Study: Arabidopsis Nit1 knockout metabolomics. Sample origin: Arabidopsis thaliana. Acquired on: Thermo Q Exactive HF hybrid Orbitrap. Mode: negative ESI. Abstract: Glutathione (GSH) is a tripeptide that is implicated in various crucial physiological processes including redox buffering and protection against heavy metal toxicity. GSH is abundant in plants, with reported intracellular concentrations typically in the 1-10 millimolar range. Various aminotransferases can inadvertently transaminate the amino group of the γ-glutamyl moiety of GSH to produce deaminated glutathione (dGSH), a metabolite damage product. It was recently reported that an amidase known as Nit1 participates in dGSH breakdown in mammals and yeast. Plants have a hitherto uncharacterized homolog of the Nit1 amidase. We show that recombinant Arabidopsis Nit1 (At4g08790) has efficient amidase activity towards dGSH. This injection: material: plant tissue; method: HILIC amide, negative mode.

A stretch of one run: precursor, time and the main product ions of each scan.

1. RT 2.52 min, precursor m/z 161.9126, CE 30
61.9870 93 / 115.9195 1000 / 161.9127 298

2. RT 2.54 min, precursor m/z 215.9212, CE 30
68.1180 1000 / 69.0467 936

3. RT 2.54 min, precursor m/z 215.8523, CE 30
83.0123 1000 / 90.0188 932 / 169.0888 830 / 180.1644 866

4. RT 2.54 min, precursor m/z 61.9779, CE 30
61.9870 1000

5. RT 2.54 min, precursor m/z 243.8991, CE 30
61.9870 1000 / 197.9059 425 / 243.8992 404

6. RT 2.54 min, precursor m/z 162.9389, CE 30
61.9870 1000 / 116.9197 116

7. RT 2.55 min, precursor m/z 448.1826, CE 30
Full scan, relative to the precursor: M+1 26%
61.9870 1000

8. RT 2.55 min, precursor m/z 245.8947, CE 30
61.9870 1000 / 199.9012 372 / 245.8947 354

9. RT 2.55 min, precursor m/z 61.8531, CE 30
61.9870 1000

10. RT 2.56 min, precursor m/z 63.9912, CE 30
63.9912 1000

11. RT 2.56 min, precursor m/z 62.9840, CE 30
62.9841 1000 / 62.9909 308

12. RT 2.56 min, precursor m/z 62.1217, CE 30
61.9870 1000

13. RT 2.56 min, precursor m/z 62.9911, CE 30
62.9841 1000 / 62.9910 326

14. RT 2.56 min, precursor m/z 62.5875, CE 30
61.9869 1000 / 62.9839 28 / 62.9910 9

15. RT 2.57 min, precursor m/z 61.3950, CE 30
61.3926 118 / 61.3964 352 / 61.4204 70 / 61.5778 101 / 61.8528 1000

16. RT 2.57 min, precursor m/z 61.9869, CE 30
61.9870 1000

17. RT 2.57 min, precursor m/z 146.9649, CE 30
61.9870 1000

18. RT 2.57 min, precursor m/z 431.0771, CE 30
61.9870 1000 / 190.0505 77

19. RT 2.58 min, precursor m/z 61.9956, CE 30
61.9870 1000

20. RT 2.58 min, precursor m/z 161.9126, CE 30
61.9870 118 / 115.9195 1000 / 161.9127 317

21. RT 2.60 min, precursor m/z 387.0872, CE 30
61.9870 1000

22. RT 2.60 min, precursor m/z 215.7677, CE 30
55.7546 878 / 65.8878 784 / 66.3141 892 / 86.7494 872 / 95.5809 1000 / 98.0902 804 / 121.7085 810 / 154.3866 937

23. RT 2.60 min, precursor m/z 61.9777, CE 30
61.9870 1000

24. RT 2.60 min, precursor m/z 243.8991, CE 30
61.9870 1000 / 197.9059 415 / 243.8993 402

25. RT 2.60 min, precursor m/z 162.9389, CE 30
61.9870 1000 / 116.9197 125

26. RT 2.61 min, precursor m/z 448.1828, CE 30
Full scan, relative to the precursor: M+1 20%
61.9870 1000

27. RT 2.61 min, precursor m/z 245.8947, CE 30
61.9870 1000 / 199.9012 406 / 245.8947 413

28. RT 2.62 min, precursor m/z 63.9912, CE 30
63.9912 1000

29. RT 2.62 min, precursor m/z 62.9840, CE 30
62.9841 1000 / 62.9910 315

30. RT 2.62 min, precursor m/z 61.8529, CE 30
61.9870 1000

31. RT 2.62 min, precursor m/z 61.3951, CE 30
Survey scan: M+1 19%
61.3942 939 / 61.4205 125 / 61.8529 1000

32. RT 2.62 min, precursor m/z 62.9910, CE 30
62.9841 1000 / 62.9909 300

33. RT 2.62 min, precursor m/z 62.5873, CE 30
61.9869 1000 / 62.9839 28 / 62.9909 9

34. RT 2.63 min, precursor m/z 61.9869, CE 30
61.9870 1000

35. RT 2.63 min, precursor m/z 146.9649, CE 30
61.9870 1000

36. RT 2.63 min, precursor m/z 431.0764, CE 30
61.9870 1000 / 190.0500 71

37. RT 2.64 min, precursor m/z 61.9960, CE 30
61.9870 1000

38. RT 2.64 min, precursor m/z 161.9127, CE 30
61.9870 105 / 115.9195 1000 / 161.9127 266

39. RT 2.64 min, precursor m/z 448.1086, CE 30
61.9870 1000

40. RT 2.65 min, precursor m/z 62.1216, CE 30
61.9870 1000
